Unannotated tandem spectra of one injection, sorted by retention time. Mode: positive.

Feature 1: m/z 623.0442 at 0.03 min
**DOMINANT (>25%)** 477.988 540.006 558.016
**INTERMEDIATE (5-25%)** 331.954 351.962 393.971 413.976 415.973 455.986 457.985 475.995 478.981 541.009

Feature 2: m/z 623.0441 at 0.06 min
**DOMINANT (>25%)** 477.989 540.005 558.017
**INTERMEDIATE (5-25%)** 331.954 351.960 393.971 413.977 415.973 455.988 457.987 475.995 478.986 541.008

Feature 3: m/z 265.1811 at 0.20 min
**DOMINANT (>25%)** 84.081 86.096 98.096 168.102 212.128
**INTERMEDIATE (5-25%)** 69.070 108.962 144.982 162.994 164.106 170.118 194.118 218.984 230.139

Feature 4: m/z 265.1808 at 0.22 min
**DOMINANT (>25%)** 84.081 86.096 98.097 122.071 168.103 212.127
**INTERMEDIATE (5-25%)** 69.070 81.034 124.076 144.047 164.107 170.117 194.119 230.139

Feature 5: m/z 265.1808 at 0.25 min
**DOMINANT (>25%)** 84.081 86.096 98.060 122.070 164.107 168.102 212.129
**INTERMEDIATE (5-25%)** 70.066 87.044 97.027 98.096 128.071 230.138 248.113

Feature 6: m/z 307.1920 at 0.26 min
**DOMINANT (>25%)** 84.081 86.096 126.091 128.107 164.107 186.077 223.145
**INTERMEDIATE (5-25%)** 84.045 96.045 97.029 98.097 130.050 176.107 208.060

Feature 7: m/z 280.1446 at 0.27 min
**DOMINANT (>25%)** 84.081 97.027 112.039 198.112 216.124 244.117 262.128
**INTERMEDIATE (5-25%)** 72.081 101.060 112.075 130.086 142.086 150.090 196.097

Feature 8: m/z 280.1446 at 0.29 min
**DOMINANT (>25%)** 84.081 198.112 216.123 244.118
**INTERMEDIATE (5-25%)** 72.080 87.031 97.029 112.039 114.091 130.086 154.086 161.067 196.096 262.128

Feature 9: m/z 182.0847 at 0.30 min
**DOMINANT (>25%)** 91.054 95.049 107.049
**INTERMEDIATE (5-25%)** 77.038 92.056 105.044 117.057 119.049 123.044 136.076
**MINOR (<5%)** 65.038 103.055 118.065 123.092

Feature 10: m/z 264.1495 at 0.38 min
**DOMINANT (>25%)** 86.096 87.031 131.058 132.102 182.118 200.128
**INTERMEDIATE (5-25%)** 96.080 97.028 98.096 126.054 128.107 140.105 201.130 228.123

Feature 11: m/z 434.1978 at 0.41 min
**DOMINANT (>25%)** 72.081 127.086 169.097 201.069 306.131
**INTERMEDIATE (5-25%)** 112.038 159.059 170.101 183.112 240.174 272.143 323.158 392.176 416.181

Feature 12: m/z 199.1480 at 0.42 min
**DOMINANT (>25%)** 109.075 123.091 152.130
**INTERMEDIATE (5-25%)** 121.075 122.083 124.095 137.108 138.115 151.086 151.123 153.137 181.134
**MINOR (<5%)** 96.069 152.093

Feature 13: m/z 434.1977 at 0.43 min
**DOMINANT (>25%)** 127.087 169.096 201.068 392.176
**INTERMEDIATE (5-25%)** 112.039 112.113 129.138 170.100 240.170 257.198 272.142 306.132 323.158 416.178

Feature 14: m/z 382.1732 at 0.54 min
**DOMINANT (>25%)** 184.028 202.039 220.050
**INTERMEDIATE (5-25%)** 84.960 138.023 156.033 174.042 185.029 192.052 203.042 283.095
**MINOR (<5%)** 221.055

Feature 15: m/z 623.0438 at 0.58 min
**DOMINANT (>25%)** 477.993 540.006 558.017
**INTERMEDIATE (5-25%)** 331.954 351.961 393.972 413.976 415.970 455.987 457.983 475.993 541.013

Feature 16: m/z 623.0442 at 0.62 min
**DOMINANT (>25%)** 477.989 540.006 558.017
**INTERMEDIATE (5-25%)** 125.991 289.944 331.953 351.961 393.970 413.979 415.974 455.986 457.979 475.995 541.009

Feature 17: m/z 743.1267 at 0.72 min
**DOMINANT (>25%)** 622.029 644.014
**INTERMEDIATE (5-25%)** 105.070 122.096 623.035 645.017

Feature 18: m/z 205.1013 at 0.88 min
**DOMINANT (>25%)** 91.054 115.054 117.058 118.065 130.065 143.072
**INTERMEDIATE (5-25%)** 116.059 119.068 132.081 142.065 144.080 146.060 170.059
**MINOR (<5%)** 159.092

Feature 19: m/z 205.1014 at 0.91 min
**DOMINANT (>25%)** 91.054 115.054 117.057 118.065 130.065 143.073
**INTERMEDIATE (5-25%)** 116.060 119.069 132.081 142.065 144.080 146.060 170.061
**MINOR (<5%)** 159.091

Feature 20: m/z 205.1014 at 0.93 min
**DOMINANT (>25%)** 91.054 115.054 117.057 118.065 130.065 142.065 143.072 146.060
**INTERMEDIATE (5-25%)** 116.058 119.068 132.080 144.080 170.060
**MINOR (<5%)** 103.054

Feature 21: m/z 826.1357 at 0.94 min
**DOMINANT (>25%)** 622.030
**INTERMEDIATE (5-25%)** 188.070 205.096 623.026
**MINOR (<5%)** 249.061

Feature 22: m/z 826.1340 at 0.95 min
**DOMINANT (>25%)** 622.030
**INTERMEDIATE (5-25%)** 188.070 189.074 205.097 623.031
**MINOR (<5%)** 624.038

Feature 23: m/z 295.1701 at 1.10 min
**DOMINANT (>25%)** 120.081 136.061
**INTERMEDIATE (5-25%)** 119.034 158.929
**MINOR (<5%)** 84.082 91.054 139.076 160.098 172.952

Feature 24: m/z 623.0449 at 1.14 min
**DOMINANT (>25%)** 477.988 540.006 558.017
**INTERMEDIATE (5-25%)** 290.931 331.953 351.961 393.970 413.981 415.971 455.987 475.992 541.008
**MINOR (<5%)** 289.940 457.985

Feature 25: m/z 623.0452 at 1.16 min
**DOMINANT (>25%)** 477.991 540.006 558.015
**INTERMEDIATE (5-25%)** 289.949 331.953 351.959 393.974 413.979 415.973 455.990 457.985 475.993 541.007
**MINOR (<5%)** 395.967

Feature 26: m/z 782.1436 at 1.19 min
**DOMINANT (>25%)** 144.080
**INTERMEDIATE (5-25%)** 145.084 161.107 622.030
**MINOR (<5%)** 143.073 157.084 162.111 623.044

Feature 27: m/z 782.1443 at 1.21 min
**DOMINANT (>25%)** 144.081 161.107
**INTERMEDIATE (5-25%)** 145.084 622.028
**MINOR (<5%)** 157.083 623.026

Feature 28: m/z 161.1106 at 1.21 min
**DOMINANT (>25%)** 91.054 115.055 117.058 142.064 143.073 144.079
**INTERMEDIATE (5-25%)** 89.037 90.046 103.054 116.059 118.062 127.054 145.085 155.061

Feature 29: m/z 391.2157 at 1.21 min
**DOMINANT (>25%)** 230.138
**INTERMEDIATE (5-25%)** 86.100 98.097 109.027 114.056 116.068 128.106 164.106 165.110 194.117 212.129 213.133 231.141 307.159

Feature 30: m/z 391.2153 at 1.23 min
**DOMINANT (>25%)** 230.138
**INTERMEDIATE (5-25%)** 86.097 108.044 116.070 128.074 128.110 149.023 164.109 194.118 212.127 231.142 242.098 307.172 308.165

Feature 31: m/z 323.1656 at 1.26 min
**DOMINANT (>25%)** 144.081
**INTERMEDIATE (5-25%)** 120.084 137.059 138.061 143.071 145.085 170.063 185.107
**MINOR (<5%)** 70.067 103.055 117.072 155.060 232.141 288.118

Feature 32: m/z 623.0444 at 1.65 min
**DOMINANT (>25%)** 477.989 540.006 558.018
**INTERMEDIATE (5-25%)** 331.954 351.959 393.971 413.977 415.970 455.989 475.993 478.989 541.006
**MINOR (<5%)** 289.942 559.018

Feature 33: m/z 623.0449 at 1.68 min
**DOMINANT (>25%)** 477.988 540.007 558.019
**INTERMEDIATE (5-25%)** 331.956 351.962 393.972 413.977 415.973 455.988 457.981 475.994 541.009 559.020

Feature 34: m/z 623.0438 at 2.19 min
**DOMINANT (>25%)** 477.988 540.007 558.017
**INTERMEDIATE (5-25%)** 289.942 290.929 331.954 351.963 353.956 393.970 413.978 415.973 455.988 475.994 541.006

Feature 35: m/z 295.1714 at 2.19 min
**DOMINANT (>25%)** 91.054 119.049 136.075
**INTERMEDIATE (5-25%)** 81.037 133.036 137.079 150.077 214.914
**MINOR (<5%)** 65.041 84.959 107.048 121.060 239.865 293.107

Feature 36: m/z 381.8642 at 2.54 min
**DOMINANT (>25%)** 110.071 156.077
**INTERMEDIATE (5-25%)** 70.064 87.054 111.076 112.085 117.066 120.081 127.047 173.128 221.130 227.102 255.146 261.099

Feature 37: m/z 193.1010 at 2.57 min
**DOMINANT (>25%)** 132.068 145.076 147.091 148.098
**INTERMEDIATE (5-25%)** 105.046 118.065 121.074 130.066 131.060 133.074 146.082 149.106 193.100
**MINOR (<5%)** 106.062

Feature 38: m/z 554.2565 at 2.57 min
**DOMINANT (>25%)** 260.088
**INTERMEDIATE (5-25%)** 86.096 136.074 145.063 172.115 182.081 188.099 201.122 240.132 258.139 261.096 262.095 381.080 447.204

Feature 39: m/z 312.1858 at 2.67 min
**DOMINANT (>25%)** 120.082
**INTERMEDIATE (5-25%)** 70.066 84.081 101.068 102.053 121.083 142.122 158.092 175.121 187.143 196.063 245.124 251.136 310.178

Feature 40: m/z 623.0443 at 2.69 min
**DOMINANT (>25%)** 477.990 540.006 558.018
**INTERMEDIATE (5-25%)** 289.945 331.954 351.962 373.964 393.971 413.979 415.972 455.985 457.983 475.996 541.009

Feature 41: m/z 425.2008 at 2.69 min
**DOMINANT (>25%)** 116.070 198.091 246.112 264.123 341.149 389.170
**INTERMEDIATE (5-25%)** 120.080 130.064 144.080 145.068 162.092 263.142 265.128 342.158

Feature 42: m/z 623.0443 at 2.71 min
**DOMINANT (>25%)** 477.989 540.006 558.018
**INTERMEDIATE (5-25%)** 289.941 331.954 351.961 393.971 413.979 415.973 455.990 457.980 475.995 541.007 559.018

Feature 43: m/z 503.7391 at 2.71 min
**DOMINANT (>25%)** 201.122 203.103 229.119 357.178
**INTERMEDIATE (5-25%)** 70.065 86.096 245.112 272.118 290.134 315.135 317.149 358.180 501.198 502.232

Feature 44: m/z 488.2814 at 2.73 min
**DOMINANT (>25%)** 72.081 84.044 132.100 143.118 171.112 189.123
**INTERMEDIATE (5-25%)** 84.082 86.097 102.054 141.065 169.062 201.123 215.142 254.151

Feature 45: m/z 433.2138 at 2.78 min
**DOMINANT (>25%)** 72.081 84.082 86.097 121.062 144.084 160.075 187.079 187.146 194.106 203.087 214.117 269.116 369.128 387.162

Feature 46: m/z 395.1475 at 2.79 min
**DOMINANT (>25%)** 216.088 240.089 300.112
**INTERMEDIATE (5-25%)** 86.097 98.059 110.067 116.069 120.080 203.079 217.094 246.105 268.070 275.141 301.115

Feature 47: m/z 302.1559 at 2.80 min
**DOMINANT (>25%)** 130.065 132.080 159.091
**INTERMEDIATE (5-25%)** 70.066 114.055 115.055 116.070 117.057 125.071 142.064 144.081 160.096 170.059
**MINOR (<5%)** 118.066

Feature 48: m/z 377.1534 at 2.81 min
**DOMINANT (>25%)** 243.086
**INTERMEDIATE (5-25%)** 69.032 72.081 110.070 120.080 136.075 159.086 172.087 173.090 198.067 200.084 216.079 244.091
**MINOR (<5%)** 214.097

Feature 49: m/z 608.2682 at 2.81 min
**DOMINANT (>25%)** 302.149
**INTERMEDIATE (5-25%)** 195.074 205.060 205.096 226.086 253.083 271.098 303.152 348.174 501.700 506.204 524.212 533.213 536.220

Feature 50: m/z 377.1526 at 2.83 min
**DOMINANT (>25%)** 172.086 243.087
**INTERMEDIATE (5-25%)** 86.097 110.069 129.101 130.064 198.067 200.080 210.102 214.094 216.078 217.077 244.090 377.147

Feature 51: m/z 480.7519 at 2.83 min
**DOMINANT (>25%)** 215.138
**INTERMEDIATE (5-25%)** 70.064 99.057 116.070 129.104 136.077 187.086 216.137 227.101 229.113 230.129 299.168 343.128 473.253

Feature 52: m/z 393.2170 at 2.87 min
**DOMINANT (>25%)** 72.083 84.043 120.081 123.058
**INTERMEDIATE (5-25%)** 86.098 99.043 103.041 110.071 138.052 173.128 194.104 222.123 242.070 328.121

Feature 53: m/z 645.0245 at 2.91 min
**DOMINANT (>25%)** 643.206 643.287 645.016
**INTERMEDIATE (5-25%)** 145.051 279.156 330.173 413.247 440.095 500.224 519.194 529.342 542.904 614.283 642.220

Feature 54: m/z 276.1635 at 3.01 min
**DOMINANT (>25%)** 114.103 120.080 131.129 157.109 235.075 247.076 263.070 265.086
**INTERMEDIATE (5-25%)** 72.080 97.077 98.060 207.081 237.091 266.088

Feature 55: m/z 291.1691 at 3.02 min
**DOMINANT (>25%)** 72.081 98.060 114.103 131.129 157.109 263.071 267.103 278.056
**INTERMEDIATE (5-25%)** 97.077 201.055 217.054 235.076 277.082 279.061

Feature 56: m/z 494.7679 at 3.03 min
**DOMINANT (>25%)** 86.097 173.131 199.180 201.122 227.175 488.256
**INTERMEDIATE (5-25%)** 116.073 182.078 202.086 243.137 254.165 369.181 442.237 470.235

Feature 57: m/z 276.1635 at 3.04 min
**DOMINANT (>25%)** 114.101 120.080 131.129 247.076 263.070 265.086
**INTERMEDIATE (5-25%)** 86.097 98.060 157.108 171.045 235.075 237.091 264.076 266.088

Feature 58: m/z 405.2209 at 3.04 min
**DOMINANT (>25%)** 188.070 205.097
**INTERMEDIATE (5-25%)** 72.081 84.081 128.107 130.066 132.081 146.059 156.077 159.091 173.130 180.102 189.076 245.091

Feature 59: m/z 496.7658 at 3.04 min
**DOMINANT (>25%)** 86.096 199.180 215.143
**INTERMEDIATE (5-25%)** 166.084 173.132 201.125 212.127 213.161 227.180 228.185 237.090 271.175 284.159 352.176

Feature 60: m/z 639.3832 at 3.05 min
**DOMINANT (>25%)** 213.123 314.173
**INTERMEDIATE (5-25%)** 86.097 116.071 161.064 185.128 201.090 214.123 244.136 277.118 412.149 427.250 603.027 637.779

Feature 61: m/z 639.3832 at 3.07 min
**DOMINANT (>25%)** 213.125 314.168
**INTERMEDIATE (5-25%)** 86.095 102.055 148.065 173.091 185.130 201.124 214.126 215.138 256.118 312.051 315.166 573.148

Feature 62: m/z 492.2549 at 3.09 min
**DOMINANT (>25%)** 159.112 187.107 188.072 205.097 306.143
**INTERMEDIATE (5-25%)** 72.081 159.093 160.114 189.074 245.092 260.134 288.151 307.145 316.131

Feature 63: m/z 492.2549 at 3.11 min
**DOMINANT (>25%)** 159.113 187.108 188.071 205.098
**INTERMEDIATE (5-25%)** 70.065 72.081 74.061 129.064 146.061 160.117 189.074 206.101 288.152 306.145

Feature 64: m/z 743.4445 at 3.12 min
**DOMINANT (>25%)** 416.214 417.217
**INTERMEDIATE (5-25%)** 116.071 147.075 169.096 248.122 270.142 310.212 383.231 398.206 399.202 418.226 529.299
**MINOR (<5%)** 215.137

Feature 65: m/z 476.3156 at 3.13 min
**DOMINANT (>25%)** 89.059 110.071 133.087 269.160
**INTERMEDIATE (5-25%)** 86.096 111.070 120.081 134.088 156.074 159.089 177.113 223.162 320.171 348.171

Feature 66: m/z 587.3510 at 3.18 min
**DOMINANT (>25%)** 84.044 101.071 118.087 183.113 197.129 201.123 211.108 214.154 228.135 339.166 341.214 357.178
**INTERMEDIATE (5-25%)** 86.097 229.120

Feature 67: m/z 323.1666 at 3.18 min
**DOMINANT (>25%)** 136.076 164.071
**INTERMEDIATE (5-25%)** 96.080 124.074 137.079 165.073 182.081
**MINOR (<5%)** 83.050 91.054 122.061 183.097 234.070 245.128

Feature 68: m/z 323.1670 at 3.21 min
**DOMINANT (>25%)** 124.076 136.075 164.070
**INTERMEDIATE (5-25%)** 96.081 137.077 165.072 182.081
**MINOR (<5%)** 110.066 125.077 149.077 183.093 185.071 214.053 274.130

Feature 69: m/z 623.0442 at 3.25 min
**DOMINANT (>25%)** 477.992 540.006 558.014
**INTERMEDIATE (5-25%)** 289.946 351.956 393.972 413.977 415.970 455.988 457.982 475.994 541.009

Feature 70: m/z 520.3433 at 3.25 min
**DOMINANT (>25%)** 84.079 89.059 133.085 136.076 173.131 518.343
**INTERMEDIATE (5-25%)** 70.064 86.094 102.053 144.065 215.145 225.120 263.146 366.139

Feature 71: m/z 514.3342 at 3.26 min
**DOMINANT (>25%)** 86.097 187.107 197.128
**INTERMEDIATE (5-25%)** 70.065 187.144 188.110 215.141 300.188 310.214
**MINOR (<5%)** 116.071 120.082 169.132 183.150 344.172

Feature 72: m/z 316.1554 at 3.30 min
**DOMINANT (>25%)** 132.083 144.082 159.092 194.105
**INTERMEDIATE (5-25%)** 84.961 86.097 130.066 145.084 160.095 170.057 181.025 193.095 292.128 301.156

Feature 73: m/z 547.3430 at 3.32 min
**DOMINANT (>25%)** 89.059 133.086 177.111 215.140
**INTERMEDIATE (5-25%)** 70.063 84.082 86.098 87.044 120.082 131.068 134.084 136.076 265.083 291.065

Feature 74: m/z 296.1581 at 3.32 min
**DOMINANT (>25%)** 100.991 112.077 119.053 120.052 130.999 167.040 205.056 216.100 233.074 249.117 250.086 272.140 294.151

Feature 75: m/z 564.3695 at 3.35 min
**DOMINANT (>25%)** 89.060 116.071 120.080 133.086 217.117
**INTERMEDIATE (5-25%)** 70.062 84.045 101.076 177.111 225.122 227.172 235.136 312.133 554.505

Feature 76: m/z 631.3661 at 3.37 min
**DOMINANT (>25%)** 89.060 133.085 155.072
**INTERMEDIATE (5-25%)** 87.043 99.044 111.045 129.053 131.067 173.085 177.112 178.117 199.095 261.129 375.202

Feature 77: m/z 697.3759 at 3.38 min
**DOMINANT (>25%)** 84.043 130.092 152.105 169.096 256.118 281.182 455.077 492.181 505.765 530.010 584.126 652.343 684.230 694.307

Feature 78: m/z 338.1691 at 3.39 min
**DOMINANT (>25%)** 86.098 105.072 111.052 123.044 156.078 165.111 174.963 265.084

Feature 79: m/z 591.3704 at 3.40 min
**DOMINANT (>25%)** 89.060 133.086 177.112
**INTERMEDIATE (5-25%)** 86.097 90.064 131.070 134.091 175.094
**MINOR (<5%)** 87.043 116.072 137.059 156.075 169.101 486.199

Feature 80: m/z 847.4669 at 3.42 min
**DOMINANT (>25%)** 204.090 280.137 294.099 433.127 461.690 550.214 600.183 662.096 757.825 797.325

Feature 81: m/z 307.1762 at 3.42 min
**DOMINANT (>25%)** 138.092 164.070
**INTERMEDIATE (5-25%)** 89.058 116.072 120.081 124.074 136.075 152.071 165.074 182.083 305.153
**MINOR (<5%)** 84.081 181.106 250.106

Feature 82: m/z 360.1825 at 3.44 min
**DOMINANT (>25%)** 99.043 133.085 357.667 358.173
**INTERMEDIATE (5-25%)** 86.096 161.064 180.104 233.069 251.089 261.114 331.174 335.654 347.165 357.172

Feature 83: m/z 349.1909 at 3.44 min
**DOMINANT (>25%)** 69.034 89.060 99.042 120.081 133.083 177.112 261.131 303.140 305.159 331.171 347.165
**INTERMEDIATE (5-25%)** 191.081 217.107 262.135

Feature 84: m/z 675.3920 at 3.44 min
**DOMINANT (>25%)** 87.044 89.060 133.085 155.071 177.112
**INTERMEDIATE (5-25%)** 83.048 99.043 111.045 134.087 173.081 175.098 199.096 243.123 283.178

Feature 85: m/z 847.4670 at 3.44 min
**DOMINANT (>25%)** 133.082 164.109 221.142 301.114 488.169 566.108 644.004 654.393 668.292 669.394 844.375

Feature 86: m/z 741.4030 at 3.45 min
**DOMINANT (>25%)** 741.393
**INTERMEDIATE (5-25%)** 86.097 166.092 399.220 644.012 657.792
**MINOR (<5%)** 231.111 244.123 247.137 258.114 325.116 469.165 500.678 550.179

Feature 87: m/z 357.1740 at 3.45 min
**DOMINANT (>25%)** 86.096 89.060 120.080 155.071 161.064 182.070 233.071 238.096 245.194 260.108 277.092 331.174 335.153
**INTERMEDIATE (5-25%)** 163.123

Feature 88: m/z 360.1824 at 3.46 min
**DOMINANT (>25%)** 86.096 347.168 358.164
**INTERMEDIATE (5-25%)** 69.032 123.043 185.132 199.183 217.131 236.082 261.130 307.174 335.656 357.166 357.666

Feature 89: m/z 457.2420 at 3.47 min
**DOMINANT (>25%)** 332.098 454.226 454.729
**INTERMEDIATE (5-25%)** 86.095 111.045 116.073 133.085 164.068 170.059 175.097 175.117 331.117 333.101 455.219

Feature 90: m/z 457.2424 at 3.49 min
**DOMINANT (>25%)** 332.101 454.224 454.722
**INTERMEDIATE (5-25%)** 89.059 95.051 120.082 127.086 133.083 137.060 226.115 330.154 349.186 393.209 455.216

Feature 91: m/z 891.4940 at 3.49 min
**DOMINANT (>25%)** 133.083 301.151 331.175 557.164 622.038 726.135 752.252 847.287 870.498 889.325

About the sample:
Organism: Homo sapiens
Mass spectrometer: maXis
Preparation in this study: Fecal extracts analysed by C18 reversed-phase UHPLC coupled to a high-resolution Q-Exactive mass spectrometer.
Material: feces
Clinical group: Crohn's disease
Data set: IBD Severity Part 2 Human Samples
